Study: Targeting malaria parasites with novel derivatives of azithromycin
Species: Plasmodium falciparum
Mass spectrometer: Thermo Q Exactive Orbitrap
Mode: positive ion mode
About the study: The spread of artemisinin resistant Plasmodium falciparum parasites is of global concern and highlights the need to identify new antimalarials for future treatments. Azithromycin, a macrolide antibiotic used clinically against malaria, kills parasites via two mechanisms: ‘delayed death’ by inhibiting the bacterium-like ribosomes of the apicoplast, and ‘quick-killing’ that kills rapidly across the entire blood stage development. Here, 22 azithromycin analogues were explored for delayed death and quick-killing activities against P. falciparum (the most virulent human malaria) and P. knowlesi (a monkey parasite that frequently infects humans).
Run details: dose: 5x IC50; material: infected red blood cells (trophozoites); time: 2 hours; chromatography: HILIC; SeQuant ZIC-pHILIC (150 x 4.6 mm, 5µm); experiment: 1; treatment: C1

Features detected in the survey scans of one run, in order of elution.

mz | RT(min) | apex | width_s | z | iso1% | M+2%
158.118 | 27.62 | 4.9e4 | 8 | - | - | -
98.984 | 27.62 | 4.7e4 | 7 | - | - | -
201.160 | 27.62 | 4.1e4 | 8 | - | - | -
331.001 | 27.64 | 2.0e5 | 10 | - | - | -
212.164 | 27.64 | 1.8e5 | 14 | - | - | -
171.113 | 27.64 | 1.8e5 | 16 | - | - | -
268.104 | 27.64 | 1.5e5 | 20 | - | - | -
123.055 | 27.64 | 1.2e5 | 20 | - | - | -
254.175 | 27.64 | 1.2e5 | 13 | - | - | -
179.106 | 27.64 | 1.1e5 | 8 | - | - | -
184.133 | 27.64 | 1.0e5 | 6 | - | - | -
242.212 | 27.64 | 9.7e4 | 10 | - | - | -
244.191 | 27.64 | 9.4e4 | 9 | - | - | -
253.179 | 27.64 | 7.8e4 | 10 | - | - | -
213.149 | 27.64 | 3.9e4 | 8 | - | - | -
229.191 | 27.65 | 1.9e5 | 15 | - | - | -
216.196 | 27.65 | 1.8e5 | 15 | - | - | -
177.055 | 27.65 | 1.8e5 | 17 | - | - | -
287.222 | 27.65 | 1.6e5 | 19 | - | - | -
170.154 | 27.65 | 1.4e5 | 11 | - | - | -
163.075 | 27.65 | 1.2e5 | 17 | - | - | -
142.948 | 27.65 | 1.1e5 | 3 | - | - | -
138.091 | 27.65 | 1.0e5 | 9 | - | - | -
413.792 | 27.65 | 5.9e4 | 4 | - | - | -
391.295 | 27.65 | 5.7e4 | 7 | - | - | -
151.096 | 27.65 | 4.5e4 | 10 | - | - | -
215.165 | 27.67 | 1.3e5 | 8 | - | - | -
244.227 | 27.67 | 1.2e5 | 10 | - | - | -
195.138 | 27.67 | 1.1e5 | 9 | - | - | -
336.227 | 27.67 | 6.4e4 | 6 | - | - | -
271.202 | 27.67 | 5.6e4 | 9 | - | - | -
155.106 | 27.67 | 5.6e4 | 10 | - | - | -
216.232 | 27.67 | 5.1e4 | 15 | - | - | -
237.185 | 27.67 | 4.9e4 | 6 | - | - | -
194.118 | 27.68 | 2.2e5 | 18 | - | - | -
290.186 | 27.68 | 2.0e5 | 14 | - | - | -
171.149 | 27.68 | 1.8e5 | 7 | - | - | -
397.284 | 27.68 | 1.8e5 | 16 | - | - | -
153.127 | 27.68 | 8.5e4 | 10 | - | - | -
183.101 | 27.68 | 8.4e4 | 9 | - | - | -
227.088 | 27.68 | 7.7e4 | 8 | - | - | -
145.097 | 27.68 | 5.3e4 | 13 | - | - | -
227.131 | 27.70 | 1.9e5 | 7 | - | - | -
253.191 | 27.70 | 1.7e5 | 14 | - | - | -
399.251 | 27.70 | 1.5e5 | 9 | - | - | -
200.173 | 27.70 | 1.4e5 | 11 | - | - | -
305.251 | 27.70 | 1.3e5 | 7 | - | - | -
174.149 | 27.70 | 1.3e5 | 13 | - | - | -
453.101 | 27.70 | 1.3e5 | 6 | - | - | -
186.185 | 27.70 | 1.2e5 | 13 | - | - | -
160.133 | 27.70 | 1.1e5 | 19 | - | - | -
343.154 | 27.70 | 8.5e4 | 17 | - | - | -
146.117 | 27.70 | 8.0e4 | 13 | - | - | -
181.122 | 27.70 | 7.0e4 | 8 | - | - | -
171.138 | 27.70 | 4.8e4 | 11 | - | - | -
242.175 | 27.71 | 2.0e5 | 16 | - | - | -
227.266 | 27.71 | 1.4e5 | 9 | - | - | -
169.122 | 27.71 | 6.2e4 | 14 | - | - | -
92.045 | 27.71 | 4.8e4 | 6 | - | - | -
434.882 | 27.73 | 1.8e5 | 18 | - | - | -
445.917 | 27.73 | 1.5e5 | 12 | - | - | -
197.154 | 27.73 | 8.3e4 | 7 | - | - | -
262.164 | 27.75 | 2.0e5 | 12 | - | - | -
208.169 | 27.75 | 1.6e5 | 8 | - | - | -
227.085 | 27.75 | 1.5e5 | 5 | - | - | -
324.216 | 27.76 | 2.0e5 | 20 | - | - | -
156.138 | 27.76 | 1.9e5 | 10 | - | - | -
173.129 | 27.76 | 1.0e5 | 10 | - | - | -
163.133 | 27.78 | 2.1e5 | 30 | - | - | -
121.072 | 27.78 | 1.9e5 | 7 | - | - | -
744.561 | 27.78 | 1.2e5 | 17 | - | - | -
266.233 | 27.78 | 1.2e5 | 10 | - | - | -
365.206 | 27.78 | 1.0e5 | 13 | - | - | -
410.335 | 27.78 | 1.0e5 | 10 | - | - | -
207.159 | 27.78 | 8.8e4 | 7 | - | - | -
394.313 | 27.79 | 2.2e5 | 15 | - | - | -
457.354 | 27.82 | 1.1e5 | 5 | - | - | -
156.113 | 27.82 | 9.4e4 | 13 | - | - | -
173.173 | 27.82 | 9.0e4 | 15 | - | - | -
699.542 | 27.93 | 1.7e5 | 25 | - | - | -
213.177 | 27.93 | 1.1e5 | 16 | - | - | -
85.189 | 27.95 | 1.4e5 | 31 | - | - | -
169.876 | 27.98 | 1.5e5 | 29 | - | - | -
499.404 | 27.99 | 1.6e5 | 26 | - | - | -
349.264 | 27.99 | 1.5e5 | 6 | - | - | -
100.109 | 28.02 | 2.1e5 | 29 | - | - | -
313.143 | 28.05 | 1.6e5 | 6 | - | - | -
497.337 | 28.13 | 1.7e5 | 21 | - | - | -
566.930 | 28.13 | 1.6e5 | 12 | - | - | -
680.011 | 28.14 | 1.6e5 | 12 | - | - | -
235.136 | 28.14 | 1.2e5 | 5 | - | - | -
97.684 | 28.14 | 1.2e5 | 33 | - | - | -
326.281 | 28.18 | 1.4e5 | 10 | - | - | -
340.816 | 28.19 | 1.9e5 | 8 | - | - | -
453.587 | 28.21 | 1.4e5 | 10 | - | - | -
453.088 | 28.27 | 1.9e5 | 6 | - | - | -
178.123 | 28.27 | 1.9e5 | 6 | - | - | -
332.257 | 28.28 | 1.8e5 | 10 | - | - | -
215.175 | 28.28 | 8.3e4 | 12 | - | - | -
329.006 | 28.28 | 7.8e4 | 14 | - | - | -
340.294 | 28.30 | 2.2e5 | 7 | - | - | -
172.133 | 28.30 | 1.7e5 | 3 | - | - | -
136.062 | 28.31 | 1.4e5 | 27 | - | - | -
152.070 | 28.31 | 1.3e5 | 7 | - | - | -
173.081 | 28.31 | 5.7e4 | 10 | - | - | -
280.162 | 28.33 | 1.4e5 | 4 | - | - | -
277.731 | 28.33 | 1.1e5 | 8 | - | - | -
136.076 | 28.36 | 1.1e5 | 10 | - | - | -
744.560 | 28.36 | 1.1e5 | 10 | - | - | -
199.169 | 28.36 | 1.1e5 | 15 | - | - | -
194.118 | 28.36 | 1.1e5 | 6 | - | - | -
218.154 | 28.36 | 1.0e5 | 13 | - | - | -
180.102 | 28.36 | 2.8e4 | 7 | - | - | -
340.327 | 28.38 | 2.1e5 | 4 | - | - | -
764.638 | 28.38 | 1.9e5 | 27 | 1 | 50 | -
226.180 | 28.38 | 1.4e5 | 13 | - | - | -
730.544 | 28.38 | 1.1e5 | 10 | - | - | -
712.606 | 28.38 | 1.0e5 | 21 | - | - | -
453.220 | 28.38 | 9.3e4 | 5 | - | - | -
428.425 | 28.38 | 8.7e4 | 4 | - | - | -
268.104 | 28.38 | 8.7e4 | 9 | - | - | -
163.123 | 28.38 | 7.8e4 | 5 | - | - | -
210.169 | 28.38 | 2.9e4 | 6 | - | - | -
165.066 | 28.39 | 2.0e5 | 18 | - | - | -
435.332 | 28.39 | 6.9e4 | 7 | - | - | -
277.199 | 28.39 | 2.5e4 | 17 | - | - | -
217.180 | 28.42 | 8.2e4 | 22 | - | - | -
430.887 | 28.42 | 7.2e4 | 16 | - | - | -
175.123 | 28.42 | 6.4e4 | 11 | - | - | -
150.091 | 28.42 | 6.4e4 | 10 | - | - | -
112.050 | 28.42 | 6.2e4 | 18 | - | - | -
150.112 | 28.42 | 6.0e4 | 18 | - | - | -
145.142 | 28.42 | 5.4e4 | 22 | - | - | -
205.086 | 28.42 | 4.9e4 | 12 | - | - | -
158.096 | 28.42 | 4.8e4 | 9 | - | - | -
242.175 | 28.42 | 4.4e4 | 8 | - | - | -
209.140 | 28.42 | 3.8e4 | 8 | - | - | -
120.056 | 28.44 | 6.7e4 | 18 | - | - | -
740.631 | 28.44 | 6.6e4 | 10 | - | - | -
130.123 | 28.44 | 5.2e4 | 30 | - | - | -
449.912 | 28.44 | 3.5e4 | 15 | - | - | -
310.243 | 28.44 | 3.4e4 | 5 | - | - | -
129.127 | 28.44 | 3.1e4 | 12 | - | - | -
142.948 | 28.46 | 3.9e4 | 16 | - | - | -
772.584 | 28.46 | 3.8e4 | 12 | - | - | -
150.027 | 28.46 | 3.6e4 | 9 | - | - | -
273.184 | 28.46 | 3.3e4 | 12 | - | - | -
214.100 | 28.46 | 3.1e4 | 10 | - | - | -
247.180 | 28.46 | 2.9e4 | 8 | - | - | -
277.179 | 28.47 | 3.7e4 | 13 | - | - | -
132.102 | 28.47 | 3.4e4 | 7 | - | - | -
713.609 | 28.47 | 3.2e4 | 10 | - | - | -
131.118 | 28.47 | 2.9e4 | 10 | - | - | -
496.509 | 28.47 | 2.8e4 | 9 | - | - | -
164.930 | 28.49 | 4.2e4 | 42 | - | - | -
235.119 | 28.50 | 1.4e5 | 19 | 1 | 9 | -
194.084 | 28.52 | 4.4e4 | 6 | - | - | -
236.073 | 28.52 | 2.9e4 | 18 | - | - | -
128.071 | 28.52 | 2.6e4 | 6 | - | - | -
195.113 | 28.54 | 4.2e4 | 16 | - | - | -
221.117 | 28.54 | 2.6e4 | 8 | - | - | -
174.128 | 28.55 | 4.2e4 | 16 | - | - | -
434.882 | 28.55 | 2.7e4 | 10 | - | - | -
424.024 | 28.57 | 3.2e4 | 21 | - | - | -
227.145 | 28.59 | 3.4e4 | 40 | - | - | -
235.080 | 28.59 | 3.2e4 | 37 | - | - | -
186.912 | 28.60 | 4.0e4 | 24 | - | - | -
118.086 | 28.60 | 3.6e4 | 37 | - | - | -
296.051 | 28.62 | 4.8e4 | 89 | - | - | -
182.067 | 28.62 | 3.1e4 | 14 | - | - | -
193.095 | 28.62 | 2.8e4 | 17 | - | - | -
126.027 | 28.62 | 2.7e4 | 20 | - | - | -
227.218 | 28.64 | 4.4e4 | 10 | - | - | -
544.508 | 28.64 | 3.0e4 | 9 | - | - | -
413.288 | 28.65 | 4.3e4 | 18 | - | - | -
340.042 | 28.65 | 4.2e4 | 76 | - | - | -
219.009 | 28.67 | 3.8e4 | 11 | - | - | -
230.139 | 28.67 | 2.8e4 | 9 | - | - | -
453.396 | 28.69 | 4.7e4 | 13 | - | - | -
166.975 | 28.69 | 4.2e4 | 20 | - | - | -
340.294 | 28.69 | 3.4e4 | 5 | - | - | -
340.180 | 28.70 | 4.3e4 | 13 | - | - | -
138.055 | 28.70 | 3.3e4 | 23 | - | - | -
221.006 | 28.70 | 2.5e4 | 7 | - | - | -
174.039 | 28.72 | 3.8e4 | 68 | - | - | -
138.066 | 28.74 | 3.5e4 | 11 | - | - | -
142.086 | 28.75 | 2.7e4 | 7 | - | - | -
276.109 | 28.77 | 2.6e4 | 17 | - | - | -
130.966 | 28.80 | 4.4e4 | 89 | - | - | -
152.057 | 28.82 | 1.2e5 | 89 | - | - | -
227.130 | 28.83 | 5.3e4 | 11 | - | - | -
227.212 | 28.83 | 4.8e4 | 19 | - | - | -
340.327 | 28.83 | 4.5e4 | 19 | - | - | -
453.447 | 28.83 | 3.8e4 | 19 | - | - | -
227.138 | 28.85 | 5.9e4 | 8 | - | - | -
340.191 | 28.85 | 5.1e4 | 8 | - | - | -
453.239 | 28.85 | 3.8e4 | 12 | - | - | -
215.211 | 28.88 | 2.6e4 | 21 | - | - | -
340.717 | 28.88 | 2.5e4 | 15 | - | - | -
453.396 | 28.90 | 4.2e4 | 27 | - | - | -
173.165 | 28.90 | 3.6e4 | 15 | - | - | -
130.065 | 28.90 | 3.1e4 | 26 | - | - | -
187.180 | 28.95 | 2.5e4 | 22 | - | - | -
236.073 | 28.97 | 3.0e4 | 19 | - | - | -
246.196 | 28.98 | 2.6e4 | 18 | - | - | -
522.526 | 29.00 | 3.7e4 | 12 | - | - | -
277.179 | 29.00 | 3.4e4 | 4 | - | - | -
551.560 | 29.00 | 3.2e4 | 46 | - | - | -
224.100 | 29.02 | 3.1e4 | 12 | - | - | -
630.547 | 29.02 | 2.7e4 | 10 | - | - | -
144.927 | 29.03 | 3.2e4 | 55 | - | - | -
230.079 | 29.05 | 1.2e5 | 41 | - | - | -
453.258 | 29.05 | 3.2e4 | 47 | - | - | -
172.076 | 29.07 | 3.8e4 | 35 | - | - | -
536.540 | 29.07 | 3.0e4 | 11 | - | - | -
227.131 | 29.12 | 3.1e4 | 5 | - | - | -
538.555 | 29.15 | 3.1e4 | 9 | - | - | -
365.206 | 29.15 | 3.0e4 | 10 | - | - | -
208.169 | 29.15 | 3.0e4 | 26 | - | - | -
227.138 | 29.18 | 3.8e4 | 6 | - | - | -
340.338 | 29.18 | 3.5e4 | 6 | - | - | -
340.294 | 29.22 | 3.0e4 | 23 | - | - | -
510.525 | 29.23 | 2.9e4 | 13 | - | - | -
177.091 | 29.23 | 2.9e4 | 6 | - | - | -
340.717 | 29.25 | 2.5e4 | 6 | - | - | -
822.751 | 29.25 | 2.5e4 | 9 | - | - | -
112.087 | 29.27 | 4.3e4 | 68 | - | - | -
139.050 | 29.30 | 3.7e4 | 7 | - | - | -
156.077 | 29.30 | 2.8e4 | 35 | - | - | -
340.190 | 29.33 | 4.5e4 | 8 | - | - | -
524.539 | 29.33 | 4.1e4 | 36 | - | - | -
550.556 | 29.37 | 7.2e4 | 111 | - | - | -
225.196 | 29.40 | 1.0e5 | 42 | 1 | 19 | -
221.117 | 29.40 | 2.8e4 | 9 | - | - | -
564.570 | 29.43 | 3.3e4 | 32 | - | - | -
227.129 | 29.43 | 2.7e4 | 15 | - | - | -
100.112 | 29.45 | 7.9e4 | 21 | - | - | -
362.022 | 29.45 | 3.4e4 | 52 | - | - | -
340.315 | 29.45 | 3.2e4 | 14 | - | - | -
227.206 | 29.45 | 2.7e4 | 16 | - | - | -
227.194 | 29.47 | 2.8e4 | 30 | - | - | -
552.571 | 29.58 | 4.3e4 | 29 | - | - | -
340.203 | 29.58 | 3.5e4 | 6 | - | - | -
453.258 | 29.58 | 3.1e4 | 7 | - | - | -
227.145 | 29.58 | 2.5e4 | 6 | - | - | -
340.294 | 29.62 | 3.3e4 | 9 | - | - | -
250.188 | 29.63 | 3.2e4 | 57 | - | - | -
340.189 | 29.68 | 3.5e4 | 4 | - | - | -
340.342 | 29.68 | 3.1e4 | 5 | - | - | -
227.220 | 29.68 | 2.8e4 | 4 | - | - | -
496.509 | 29.70 | 3.1e4 | 22 | - | - | -
580.602 | 29.70 | 2.5e4 | 24 | - | - | -
578.587 | 29.72 | 5.0e4 | 92 | - | - | -
579.591 | 29.77 | 2.6e4 | 35 | - | - | -
123.055 | 29.80 | 3.6e4 | 16 | - | - | -
104.071 | 29.83 | 3.4e4 | 47 | - | - | -
705.837 | 29.85 | 3.0e4 | 11 | - | - | -
173.081 | 29.87 | 3.2e4 | 9 | - | - | -
227.156 | 29.87 | 3.1e4 | 15 | - | - | -
342.265 | 29.87 | 2.7e4 | 5 | - | - | -
145.142 | 29.87 | 2.7e4 | 35 | - | - | -
428.425 | 29.88 | 4.7e4 | 12 | - | - | -
251.164 | 29.88 | 3.1e4 | 33 | - | - | -
848.767 | 29.88 | 3.1e4 | 12 | - | - | -
340.191 | 29.90 | 4.6e4 | 11 | - | - | -
277.179 | 29.90 | 3.0e4 | 9 | - | - | -
880.718 | 29.90 | 2.9e4 | 4 | - | - | -
592.602 | 29.90 | 2.6e4 | 26 | - | - | -
453.893 | 29.92 | 2.9e4 | 10 | - | - | -
340.803 | 29.93 | 3.1e4 | 70 | - | - | -
163.133 | 29.93 | 2.5e4 | 7 | - | - | -
453.258 | 29.95 | 2.5e4 | 24 | - | - | -
340.179 | 29.97 | 6.2e4 | 8 | - | - | -
340.329 | 29.97 | 5.9e4 | 8 | 2 | 45 | -
227.213 | 29.97 | 4.8e4 | 7 | - | - | -
251.164 | 30.15 | 3.3e4 | 7 | - | - | -
392.287 | 30.15 | 3.2e4 | 14 | - | - | -
340.294 | 30.20 | 3.4e4 | 21 | - | - | -
340.190 | 30.22 | 3.6e4 | 8 | - | - | -
453.238 | 30.22 | 3.2e4 | 12 | - | - | -
227.138 | 30.22 | 3.1e4 | 12 | - | - | -
592.802 | 30.25 | 3.0e4 | 14 | - | - | -
559.857 | 30.26 | 2.8e4 | 12 | - | - | -
340.180 | 30.28 | 4.0e4 | 12 | - | - | -
221.117 | 30.28 | 3.4e4 | 22 | - | - | -
340.327 | 30.28 | 3.3e4 | 29 | 2 | 62 | -
453.222 | 30.28 | 3.0e4 | 18 | - | - | -
453.448 | 30.28 | 2.8e4 | 22 | - | - | -
274.274 | 30.31 | 7.9e4 | 39 | - | - | -
453.258 | 30.38 | 3.5e4 | 23 | - | - | -
453.396 | 30.40 | 3.8e4 | 41 | - | - | -
198.128 | 30.40 | 3.1e4 | 12 | - | - | -
227.156 | 30.45 | 3.3e4 | 30 | - | - | -
227.132 | 30.45 | 2.7e4 | 6 | - | - | -
606.618 | 30.45 | 2.6e4 | 10 | - | - | -
340.717 | 30.46 | 3.0e4 | 50 | - | - | -
447.915 | 30.51 | 2.7e4 | 27 | - | - | -
340.294 | 30.53 | 3.6e4 | 17 | - | - | -
130.123 | 30.58 | 2.5e4 | 17 | - | - | -
850.782 | 30.60 | 3.5e4 | 20 | - | - | -
310.243 | 30.60 | 2.9e4 | 9 | - | - | -
475.873 | 30.60 | 2.6e4 | 5 | - | - | -
566.585 | 30.60 | 2.6e4 | 4 | - | - | -
462.359 | 30.63 | 2.9e4 | 7 | - | - | -
592.800 | 30.65 | 3.4e4 | 20 | - | - | -
340.339 | 30.66 | 4.6e4 | 7 | - | - | -
340.179 | 30.68 | 3.7e4 | 9 | - | - | -
453.448 | 30.73 | 3.5e4 | 11 | - | - | -
340.294 | 30.78 | 4.4e4 | 13 | - | - | -
227.219 | 30.78 | 3.5e4 | 16 | - | - | -
227.194 | 30.78 | 3.3e4 | 71 | - | - | -
428.425 | 30.84 | 3.7e4 | 6 | - | - | -
317.172 | 30.84 | 3.4e4 | 32 | - | - | -
915.793 | 30.84 | 2.6e4 | 22 | - | - | -
277.731 | 30.88 | 2.7e4 | 9 | - | - | -
362.241 | 30.89 | 3.7e4 | 21 | - | - | -
302.565 | 30.93 | 2.6e4 | 7 | - | - | -
1010.765 | 30.96 | 3.6e4 | 16 | - | - | -
227.156 | 31.06 | 2.9e4 | 37 | - | - | -
876.798 | 31.06 | 2.7e4 | 22 | - | - | -
428.425 | 31.09 | 5.3e4 | 6 | - | - | -
413.287 | 31.09 | 4.5e4 | 4 | - | - | -
165.055 | 31.09 | 3.9e4 | 14 | - | - | -
173.081 | 31.09 | 3.0e4 | 61 | - | - | -
811.804 | 31.13 | 2.6e4 | 7 | - | - | -
246.243 | 31.21 | 4.6e4 | 36 | - | - | -
340.190 | 31.22 | 6.6e4 | 3 | - | - | -
453.238 | 31.22 | 5.1e4 | 5 | - | - | -
227.138 | 31.22 | 5.0e4 | 6 | - | - | -
340.340 | 31.22 | 4.4e4 | 6 | - | - | -
453.429 | 31.22 | 2.8e4 | 25 | - | - | -
340.294 | 31.24 | 3.8e4 | 26 | - | - | -
340.315 | 31.24 | 3.5e4 | 51 | - | - | -
227.205 | 31.24 | 2.5e4 | 11 | - | - | -
549.867 | 31.29 | 2.7e4 | 9 | - | - | -
257.150 | 31.32 | 2.8e4 | 15 | - | - | -
249.157 | 31.32 | 2.6e4 | 14 | - | - | -
340.180 | 31.34 | 4.5e4 | 6 | - | - | -
530.829 | 31.37 | 3.6e4 | 10 | - | - | -
453.893 | 31.37 | 3.6e4 | 7 | - | - | -
580.601 | 31.37 | 2.7e4 | 6 | - | - | -
790.320 | 31.39 | 2.5e4 | 11 | - | - | -
340.191 | 31.49 | 3.8e4 | 12 | 2 | 31 | -
227.194 | 31.49 | 2.9e4 | 12 | - | - | -
365.206 | 31.49 | 2.9e4 | 6 | - | - | -
227.137 | 31.49 | 2.8e4 | 12 | - | - | -
453.239 | 31.49 | 2.7e4 | 13 | - | - | -
340.804 | 31.50 | 3.4e4 | 36 | - | - | -
696.818 | 31.54 | 3.1e4 | 13 | - | - | -
1136.740 | 31.57 | 4.3e4 | 10 | - | - | -
811.803 | 31.60 | 4.0e4 | 6 | - | - | -
422.891 | 31.64 | 3.6e4 | 9 | - | - | -
302.565 | 31.67 | 3.0e4 | 3 | - | - | -
430.887 | 31.67 | 2.6e4 | 15 | - | - | -
790.319 | 31.73 | 3.0e4 | 7 | - | - | -
373.233 | 31.78 | 2.9e4 | 9 | - | - | -
832.312 | 31.78 | 2.7e4 | 6 | - | - | -
340.191 | 31.80 | 4.7e4 | 9 | - | - | -
340.717 | 31.80 | 3.1e4 | 41 | - | - | -
340.315 | 31.82 | 2.5e4 | 9 | - | - | -
340.327 | 31.85 | 4.5e4 | 4 | - | - | -
453.396 | 31.85 | 3.5e4 | 7 | - | - | -
340.203 | 31.87 | 4.0e4 | 53 | - | - | -
217.180 | 31.90 | 3.8e4 | 7 | - | - | -
999.776 | 31.90 | 3.6e4 | 11 | - | - | -
